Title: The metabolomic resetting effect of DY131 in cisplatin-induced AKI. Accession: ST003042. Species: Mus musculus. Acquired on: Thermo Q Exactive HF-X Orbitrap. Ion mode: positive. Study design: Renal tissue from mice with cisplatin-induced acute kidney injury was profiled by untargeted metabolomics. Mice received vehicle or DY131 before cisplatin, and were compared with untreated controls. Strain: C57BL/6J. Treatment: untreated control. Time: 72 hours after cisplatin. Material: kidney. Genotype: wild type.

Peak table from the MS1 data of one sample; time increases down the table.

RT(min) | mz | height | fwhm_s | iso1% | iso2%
3.32 | 169.1 | 3.0e5 | 20 | - | -
3.32 | 392.3 | 1.5e5 | 5 | - | -
3.32 | 199.1 | 1.1e5 | 10 | - | -
3.32 | 353.1 | 7.1e4 | 11 | - | -
3.32 | 742.5 | 6.6e4 | 5 | - | -
3.34 | 391.8 | 1.8e5 | 7 | - | -
3.34 | 74.1 | 1.2e5 | 10 | - | -
3.34 | 179.0 | 7.7e4 | 8 | - | -
3.34 | 173.1 | 6.2e4 | 12 | - | -
3.34 | 115.1 | 5.6e4 | 7 | - | -
3.34 | 225.1 | 4.4e4 | 13 | - | -
3.35 | 174.1 | 3.2e5 | 4 | - | -
3.35 | 358.2 | 1.4e5 | 5 | - | -
3.35 | 225.0 | 9.5e4 | 12 | - | -
3.35 | 155.1 | 5.2e4 | 13 | - | -
3.37 | 140.0 | 3.3e5 | 23 | 16 | -
3.37 | 167.0 | 1.9e5 | 22 | - | -
3.37 | 201.0 | 1.3e5 | 21 | - | -
3.37 | 180.0 | 6.1e4 | 6 | - | -
3.38 | 158.1 | 3.4e5 | 5 | - | -
3.38 | 214.1 | 1.9e5 | 14 | - | -
3.38 | 193.1 | 8.0e4 | 8 | - | -
3.38 | 212.1 | 6.7e4 | 14 | - | -
3.38 | 116.1 | 5.6e4 | 6 | - | -
3.40 | 198.1 | 2.3e5 | 5 | - | -
3.40 | 324.1 | 2.1e5 | 7 | - | -
3.40 | 242.1 | 1.3e5 | 10 | - | -
3.41 | 422.3 | 2.1e5 | 5 | - | -
3.41 | 464.4 | 1.7e5 | 4 | - | -
3.41 | 462.4 | 1.1e5 | 4 | - | -
3.43 | 328.2 | 1.2e5 | 18 | - | -
3.43 | 442.3 | 5.8e4 | 5 | - | -
3.44 | 131.1 | 2.2e5 | 5 | - | -
3.44 | 170.1 | 1.6e5 | 5 | - | -
3.44 | 156.1 | 1.6e5 | 7 | - | -
3.46 | 436.4 | 3.1e5 | 5 | - | -
3.46 | 196.1 | 2.9e5 | 8 | - | -
3.46 | 715.6 | 2.1e5 | 4 | - | -
3.47 | 741.5 | 2.9e5 | 6 | 74 | -
3.47 | 722.5 | 2.8e5 | 5 | - | -
